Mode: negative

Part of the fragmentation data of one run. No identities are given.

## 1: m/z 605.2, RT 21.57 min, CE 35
[218.9  999; 219.9  53; 360.8  36; 380.0  89; 382.1  41; 385.0  288; 404.9  42; 514.8  32; 535.7  90; 536.6  68; 557.9  190; 559.0  84; 559.8  87; 561.0  32; 568.5  39; 585.9  33]

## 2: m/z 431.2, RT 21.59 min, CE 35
[222.9  35; 385.0  999; 386.0  187]

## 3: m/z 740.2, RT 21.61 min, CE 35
[253.9  43; 272.2  53; 288.0  32; 306.0  999; 307.0  91; 352.8  53; 389.1  35; 693.1  135; 694.2  41]

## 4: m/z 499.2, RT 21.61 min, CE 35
[218.5  97; 239.2  88; 316.9  70; 319.1  291; 320.0  90; 335.1  393; 336.1  125; 347.2  134; 357.9  97; 359.3  72; 362.8  88; 376.1  67; 411.1  975; 412.0  165; 413.2  174; 414.9  137; 415.9  506; 417.3  276; 418.2  178; 419.2  363; 430.2  82; 430.8  127; 431.8  332; 435.6  94; 437.7  67; 439.5  118; 440.5  127; 442.7  280; 451.8  306; 452.9  999; 454.0  277; 454.8  92; 457.0  88; 475.5  80; 480.1  132; 481.1  105]

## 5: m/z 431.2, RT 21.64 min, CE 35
[179.0  48; 223.1  35; 385.0  999; 386.1  202]

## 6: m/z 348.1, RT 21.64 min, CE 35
[206.9  999; 208.0  52; 279.0  75; 290.8  390; 304.0  966; 305.0  92]

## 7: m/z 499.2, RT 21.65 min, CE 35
[275.3  44; 278.9  61; 305.8  57; 314.9  85; 316.7  45; 319.0  48; 335.2  150; 336.2  68; 338.0  188; 361.7  56; 362.7  86; 363.9  49; 382.7  87; 393.2  114; 395.0  58; 410.1  65; 411.0  546; 412.0  139; 415.8  332; 417.2  241; 418.2  63; 419.0  999; 429.4  69; 430.3  127; 431.1  140; 432.1  128; 437.1  76; 440.6  60; 442.8  211; 452.1  116; 453.1  432; 453.9  147; 455.0  44; 461.1  70; 480.0  92; 480.9  221]

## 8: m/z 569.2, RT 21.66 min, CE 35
[178.9  62; 207.0  123; 208.1  35; 304.1  97; 347.8  578; 348.9  94; 360.9  220; 500.7  72; 511.1  48; 521.9  204; 522.8  999; 523.8  31; 544.9  35]

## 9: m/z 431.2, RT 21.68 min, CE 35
[178.9  122; 223.0  30; 225.0  73; 385.0  999; 386.0  184]

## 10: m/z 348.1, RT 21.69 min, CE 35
[206.9  986; 208.1  66; 278.9  85; 281.0  31; 290.8  388; 304.0  999; 305.1  67]

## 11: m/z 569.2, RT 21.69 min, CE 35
[178.9  35; 207.0  68; 304.0  63; 347.8  454; 348.9  63; 361.0  189; 521.8  153; 522.7  999; 523.6  33; 545.1  55]

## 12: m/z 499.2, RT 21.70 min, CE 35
[316.7  36; 335.1  31; 338.0  40; 411.1  194; 412.3  46; 413.4  52; 416.1  123; 417.2  68; 419.0  999; 419.6  70; 430.9  62; 440.7  53; 442.9  61; 451.9  69; 453.0  90; 454.0  45; 455.8  32]

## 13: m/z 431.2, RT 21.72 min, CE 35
[178.9  233; 223.0  33; 224.8  94; 385.1  999; 386.1  155]

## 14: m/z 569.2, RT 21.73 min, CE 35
[179.0  31; 207.0  63; 304.1  37; 347.9  383; 348.9  54; 361.1  192; 499.7  32; 500.7  44; 522.0  110; 522.7  999; 544.9  93; 545.7  88]

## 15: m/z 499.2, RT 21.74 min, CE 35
[338.0  54; 415.8  31; 417.3  41; 418.9  999; 419.6  113; 430.3  33; 431.0  40; 453.0  51; 454.1  36]

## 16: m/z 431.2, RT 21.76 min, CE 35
[179.0  338; 224.9  161; 385.1  999; 386.1  147]

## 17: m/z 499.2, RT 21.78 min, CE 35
[338.0  38; 411.2  34; 419.0  999]

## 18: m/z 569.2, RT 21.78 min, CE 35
[179.0  42; 181.0  34; 207.0  128; 304.1  56; 325.1  32; 347.8  587; 348.8  156; 360.9  208; 499.9  37; 500.8  61; 501.7  47; 521.4  54; 522.0  266; 522.7  999; 523.7  56; 545.1  280; 546.1  55; 550.3  35]

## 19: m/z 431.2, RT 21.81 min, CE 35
[143.0  41; 161.0  64; 178.9  672; 224.9  333; 385.0  999; 386.1  159]

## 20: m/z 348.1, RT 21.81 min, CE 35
[207.0  948; 278.8  74; 290.8  373; 304.0  999; 305.1  104]

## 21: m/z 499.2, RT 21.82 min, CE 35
[338.2  41; 418.1  40; 419.1  999; 430.7  39; 442.9  44; 453.9  35]

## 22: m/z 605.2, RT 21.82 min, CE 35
[218.8  999; 219.9  82; 360.9  49; 361.8  32; 379.9  40; 383.0  33; 385.1  112; 535.7  39; 536.8  32; 557.8  89; 558.9  138; 559.7  53; 586.7  43]

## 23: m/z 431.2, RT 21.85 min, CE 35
[142.9  78; 161.1  67; 179.0  999; 180.0  32; 224.9  494; 385.0  739; 386.1  159]

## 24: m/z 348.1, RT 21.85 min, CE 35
[207.0  929; 208.1  44; 278.9  79; 281.1  32; 290.8  421; 304.0  999; 305.0  76]

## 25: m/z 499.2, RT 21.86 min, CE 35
[335.1  55; 338.0  89; 416.1  90; 417.2  56; 419.0  999; 419.7  75; 430.8  45; 442.8  60; 451.2  62; 452.2  101; 452.9  78; 455.0  44; 480.0  36]

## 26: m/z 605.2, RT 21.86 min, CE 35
[218.9  999; 219.9  65; 385.1  143; 557.9  92; 558.9  76; 587.0  32]

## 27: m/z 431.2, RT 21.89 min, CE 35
[143.0  106; 161.0  66; 178.9  999; 179.9  59; 224.9  533; 363.1  43; 384.4  33; 385.1  334; 386.0  67]

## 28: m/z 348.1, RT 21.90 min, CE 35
[207.0  968; 208.1  47; 278.9  64; 280.9  31; 290.9  383; 304.0  999; 305.1  77]

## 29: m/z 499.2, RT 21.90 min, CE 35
[241.2  31; 323.1  49; 335.1  87; 336.8  31; 338.0  90; 363.9  31; 366.0  32; 378.0  60; 409.9  90; 411.2  48; 412.2  47; 416.0  199; 417.0  53; 418.3  46; 419.1  999; 420.3  40; 429.6  46; 430.9  222; 432.0  76; 437.1  112; 438.3  71; 440.1  34; 440.8  48; 442.3  34; 443.0  97; 451.7  83; 452.6  159; 453.7  174; 455.0  57; 460.1  51; 469.8  38; 480.2  79; 481.2  39]

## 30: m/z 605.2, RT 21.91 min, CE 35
[218.8  999; 219.8  50; 384.2  31; 385.2  108; 536.6  45; 557.7  67; 558.3  75; 559.6  42; 560.9  32]

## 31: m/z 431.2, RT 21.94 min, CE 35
[143.0  72; 161.0  90; 178.9  999; 180.0  36; 224.8  470; 225.9  33; 347.9  37; 385.0  271; 386.0  41]

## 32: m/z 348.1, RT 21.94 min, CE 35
[207.0  999; 208.1  39; 278.9  60; 290.8  322; 304.1  898; 305.2  65]

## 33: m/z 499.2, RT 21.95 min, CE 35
[172.9  92; 306.0  63; 317.0  81; 322.9  111; 329.1  69; 334.9  239; 336.9  204; 338.3  135; 363.0  247; 363.9  151; 386.2  79; 409.3  98; 414.7  177; 416.0  810; 417.3  162; 418.2  323; 418.9  999; 419.6  475; 424.3  79; 430.3  354; 431.1  273; 432.0  135; 440.0  98; 441.3  82; 442.9  363; 451.2  173; 452.1  400; 453.0  943; 454.0  501; 455.2  102; 455.8  118; 460.9  85; 476.5  84; 479.9  376; 480.9  82; 481.9  70]

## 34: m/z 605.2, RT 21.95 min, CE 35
[218.9  999; 219.8  69; 363.2  46; 364.4  31; 380.1  54; 385.1  179; 535.5  61; 536.7  65; 557.8  171; 558.7  87; 559.7  81; 586.6  32]

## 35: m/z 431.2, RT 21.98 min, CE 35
[143.0  92; 161.0  91; 178.9  999; 180.0  61; 224.9  633; 307.1  30; 347.9  46; 351.1  33; 363.0  102; 364.0  48; 385.0  285; 386.0  64]

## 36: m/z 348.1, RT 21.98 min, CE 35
[206.9  999; 208.1  55; 278.9  72; 290.9  367; 304.0  998; 305.2  57]

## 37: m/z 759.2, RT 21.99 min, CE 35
[519.1  553; 520.1  146; 549.1  761; 550.1  162; 579.1  269; 580.2  85; 621.1  193; 622.2  56; 639.0  999; 640.0  238; 651.0  174; 652.1  57; 669.1  164; 670.2  83; 711.9  39; 713.0  46; 741.1  189; 742.1  59]

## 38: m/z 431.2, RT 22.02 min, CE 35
[143.0  67; 160.9  33; 178.4  53; 179.0  999; 180.1  39; 224.9  633; 265.0  35; 278.9  41; 289.0  32; 347.8  163; 362.9  276; 363.9  65; 373.1  40; 384.1  67; 385.0  667; 386.1  156; 412.9  46]

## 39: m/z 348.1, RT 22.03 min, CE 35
[206.9  957; 208.0  69; 278.8  64; 280.9  30; 290.8  400; 304.0  999; 305.0  77]

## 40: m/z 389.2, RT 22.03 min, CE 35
[112.9  30; 161.0  56; 227.2  194; 228.2  67; 281.1  41; 289.0  43; 311.0  37; 320.9  93; 329.1  130; 330.1  42; 343.1  126; 344.0  98; 371.2  999; 372.2  244]
